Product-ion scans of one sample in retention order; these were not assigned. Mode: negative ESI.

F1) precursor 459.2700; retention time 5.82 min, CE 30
dominant [50-100%] | 59.0138 295.2641 377.2669
major [15-50%] | 141.0177
minor [4-15%] | 226.2046 311.9447

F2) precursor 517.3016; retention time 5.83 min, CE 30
dominant [50-100%] | 59.0137 112.9857 113.0608 144.1031 336.2443 510.4315

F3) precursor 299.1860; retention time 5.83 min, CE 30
dominant [50-100%] | 59.0139 87.0090 299.1889
major [15-50%] | 88.0234 113.0605 143.0705 217.0028 262.8631

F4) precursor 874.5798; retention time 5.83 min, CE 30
dominant [50-100%] | 281.2491
major [15-50%] | 293.2136
minor [4-15%] | 98.0623 105.9223 168.0437 184.1961 195.1411 278.2532 370.2376

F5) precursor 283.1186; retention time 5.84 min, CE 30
dominant [50-100%] | 283.2643
trace [0-4%] | 283.1990 283.3297 283.3466

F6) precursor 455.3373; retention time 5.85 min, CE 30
dominant [50-100%] | 449.2196

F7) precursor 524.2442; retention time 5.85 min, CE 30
dominant [50-100%] | 59.0137 295.2648
major [15-50%] | 61.9883 96.9804 114.9580 131.1149 157.1048 524.2431

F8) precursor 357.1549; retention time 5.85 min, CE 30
dominant [50-100%] | 59.0139
major [15-50%] | 73.0294 87.0091 143.0708 171.1002

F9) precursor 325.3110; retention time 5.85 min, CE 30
dominant [50-100%] | 325.1635 325.2385 325.3115
major [15-50%] | 914.5212 925.7634 1049.6438 1312.1228 3782.3074

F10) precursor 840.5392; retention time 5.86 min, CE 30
dominant [50-100%] | 104.6066 170.6050 190.1676 199.3949 220.9725 231.5577 292.1953

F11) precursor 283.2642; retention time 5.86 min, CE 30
dominant [50-100%] | 283.2643
trace [0-4%] | 283.1990 283.3467

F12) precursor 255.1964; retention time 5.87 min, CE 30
dominant [50-100%] | 255.2326
minor [4-15%] | 255.1977
trace [0-4%] | 255.0887 255.1239 255.1608 255.2591

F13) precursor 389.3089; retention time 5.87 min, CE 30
dominant [50-100%] | 59.0138
minor [4-15%] | 55.3447 55.5428 83.4652 133.0143 186.7277 317.4980

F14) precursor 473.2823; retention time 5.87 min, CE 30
dominant [50-100%] | 473.2837
major [15-50%] | 59.0140
minor [4-15%] | 68.9174

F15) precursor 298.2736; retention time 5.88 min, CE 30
dominant [50-100%] | 217.0038 298.2764
major [15-50%] | 87.0088 125.8712 291.7060

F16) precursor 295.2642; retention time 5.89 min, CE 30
dominant [50-100%] | 295.2642
trace [0-4%] | 295.1763 295.3507

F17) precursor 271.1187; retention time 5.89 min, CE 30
dominant [50-100%] | 271.1210
major [15-50%] | 59.0139 87.0090 183.1032 215.8408

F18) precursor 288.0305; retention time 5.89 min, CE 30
dominant [50-100%] | 59.0138
minor [4-15%] | 203.9726 227.9730
trace [0-4%] | 228.9812

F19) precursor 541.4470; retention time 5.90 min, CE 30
dominant [50-100%] | 541.4482
minor [4-15%] | 59.0137 71.9134 457.0774

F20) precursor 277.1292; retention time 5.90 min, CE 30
dominant [50-100%] | 59.0139 93.9432
major [15-50%] | 258.7176

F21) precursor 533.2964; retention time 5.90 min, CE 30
dominant [50-100%] | 59.0132 61.9885 67.0309 85.0312 87.9029 216.8979 304.3189

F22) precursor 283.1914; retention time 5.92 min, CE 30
dominant [50-100%] | 283.2643
trace [0-4%] | 283.3297 283.3465

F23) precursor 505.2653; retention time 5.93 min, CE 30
dominant [50-100%] | 59.0137 61.9884 121.0030 461.1392

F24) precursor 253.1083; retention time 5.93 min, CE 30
dominant [50-100%] | 209.1546
major [15-50%] | 89.9651 209.1180
minor [4-15%] | 59.9345

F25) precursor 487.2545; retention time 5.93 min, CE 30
dominant [50-100%] | 59.0138
major [15-50%] | 91.9393 102.3244 108.5166 113.8367 254.5104 384.3464

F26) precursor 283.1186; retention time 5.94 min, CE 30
dominant [50-100%] | 283.2643
trace [0-4%] | 282.2502 283.3470

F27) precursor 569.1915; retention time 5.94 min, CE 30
dominant [50-100%] | 493.1401 509.1715
major [15-50%] | 71.1789 77.8285 103.1960 386.3956

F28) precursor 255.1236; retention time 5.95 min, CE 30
dominant [50-100%] | 173.0446 255.1235

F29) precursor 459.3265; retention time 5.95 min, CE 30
dominant [50-100%] | 459.3283
major [15-50%] | 59.0140
minor [4-15%] | 97.0664

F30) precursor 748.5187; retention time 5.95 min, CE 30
dominant [50-100%] | 748.5189
trace [0-4%] | 291.8003 347.8091 373.0584 700.2319 730.5447

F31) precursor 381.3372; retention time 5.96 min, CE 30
dominant [50-100%] | 381.3402
major [15-50%] | 61.9884 283.2662
minor [4-15%] | 112.9299 185.0430

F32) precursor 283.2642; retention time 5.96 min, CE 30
dominant [50-100%] | 283.2643
trace [0-4%] | 283.3468

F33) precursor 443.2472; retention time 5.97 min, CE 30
dominant [50-100%] | 359.1536 427.2164
minor [4-15%] | 443.2476
trace [0-4%] | 360.1547 428.2186

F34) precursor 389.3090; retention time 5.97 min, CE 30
dominant [50-100%] | 59.0138
minor [4-15%] | 57.0347 64.2066 65.4197 75.7911 87.0091 120.3365

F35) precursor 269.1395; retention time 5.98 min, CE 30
dominant [50-100%] | 77.0525

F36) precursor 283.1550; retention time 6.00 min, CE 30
dominant [50-100%] | 283.2643
trace [0-4%] | 283.1836 283.3294 283.3465

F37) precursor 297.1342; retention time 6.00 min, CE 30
dominant [50-100%] | 263.1353

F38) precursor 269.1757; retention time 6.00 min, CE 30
dominant [50-100%] | 269.1767
major [15-50%] | 72.9931

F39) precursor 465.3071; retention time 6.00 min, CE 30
dominant [50-100%] | 59.0138
major [15-50%] | 134.1111 405.2788

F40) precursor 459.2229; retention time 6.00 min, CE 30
dominant [50-100%] | 59.0140 459.2293
major [15-50%] | 78.8692 232.0787 283.2643 298.1195 360.8885

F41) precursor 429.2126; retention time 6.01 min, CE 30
dominant [50-100%] | 59.0138 429.2164
major [15-50%] | 96.0128 128.8988 130.9307 173.0006 388.2897

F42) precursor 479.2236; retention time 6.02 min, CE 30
dominant [50-100%] | 52.9598 59.0136 73.0768 169.1777

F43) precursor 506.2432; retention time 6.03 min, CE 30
dominant [50-100%] | 61.9882
minor [4-15%] | 55.8012 56.2990 56.6473 62.2665 75.8682 159.6488

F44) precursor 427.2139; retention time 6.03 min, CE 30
dominant [50-100%] | 427.2165
minor [4-15%] | 59.0138
trace [0-4%] | 193.0050 288.1309 374.3287

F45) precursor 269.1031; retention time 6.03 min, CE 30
dominant [50-100%] | 143.0704

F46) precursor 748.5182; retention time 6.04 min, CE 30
dominant [50-100%] | 748.5187
trace [0-4%] | 87.0090 97.0663 100.9334 113.0610 145.0507 158.9746 267.2332 281.2495 359.1536 427.2182 443.2473 465.2295 480.2787

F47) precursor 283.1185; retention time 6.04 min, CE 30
dominant [50-100%] | 283.2643
trace [0-4%] | 282.2518 283.1842 283.1989 283.3469

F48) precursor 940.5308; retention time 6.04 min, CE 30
dominant [50-100%] | 141.0169
minor [4-15%] | 275.2021 415.8586 447.8010 734.2311

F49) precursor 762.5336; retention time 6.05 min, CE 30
dominant [50-100%] | 762.5345
trace [0-4%] | 192.0717 290.9601 449.7675

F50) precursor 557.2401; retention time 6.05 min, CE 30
dominant [50-100%] | 112.9857
major [15-50%] | 59.0138 372.1903
minor [4-15%] | 63.9553 68.9957 135.0725 148.0901 230.1888 370.4441 406.4097

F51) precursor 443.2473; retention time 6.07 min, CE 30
dominant [50-100%] | 359.1534 427.2162
minor [4-15%] | 443.2477
trace [0-4%] | 360.1549 428.2190

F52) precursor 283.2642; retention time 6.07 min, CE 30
dominant [50-100%] | 283.2643
trace [0-4%] | 283.1834 283.1979 283.3291 283.3462

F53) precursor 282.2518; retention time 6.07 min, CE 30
dominant [50-100%] | 282.2520
minor [4-15%] | 69.1873

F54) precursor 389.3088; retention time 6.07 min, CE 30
dominant [50-100%] | 59.0138
minor [4-15%] | 57.4705 65.4483 87.0089 95.3151 105.9117

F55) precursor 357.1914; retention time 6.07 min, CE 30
dominant [50-100%] | 59.0139 357.1882
major [15-50%] | 87.0091 106.9682 143.0716

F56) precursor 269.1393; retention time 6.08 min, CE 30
dominant [50-100%] | 57.0347

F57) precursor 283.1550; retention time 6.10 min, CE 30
dominant [50-100%] | 283.2643
trace [0-4%] | 283.1830 283.3465

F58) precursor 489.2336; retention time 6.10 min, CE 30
dominant [50-100%] | 59.0137 87.0088 359.1536 427.2183
major [15-50%] | 57.0346 145.0497 467.2529

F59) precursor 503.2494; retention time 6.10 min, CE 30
dominant [50-100%] | 59.0139 359.1548 427.2155
major [15-50%] | 298.8261 376.0262

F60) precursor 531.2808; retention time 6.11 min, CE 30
dominant [50-100%] | 59.0139 87.0090
major [15-50%] | 171.7999 283.2671

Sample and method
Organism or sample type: Caenorhabditis elegans
MS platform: Thermo Orbitrap ID-X Tribrid
Sample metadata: medium: NGM plates with OP50, 51 mM NaCl; time: day 1 adult; method: negative mode lipidomics, C18; material: whole worms (day 1 adults); genotype: osm-8(dr170) ptr-23(dr180) double mutant; chromatography: Reversed phase; Thermo Accucore Vanquish C18+ UHPLC (100 x 2.1mm, 1.5um)
Data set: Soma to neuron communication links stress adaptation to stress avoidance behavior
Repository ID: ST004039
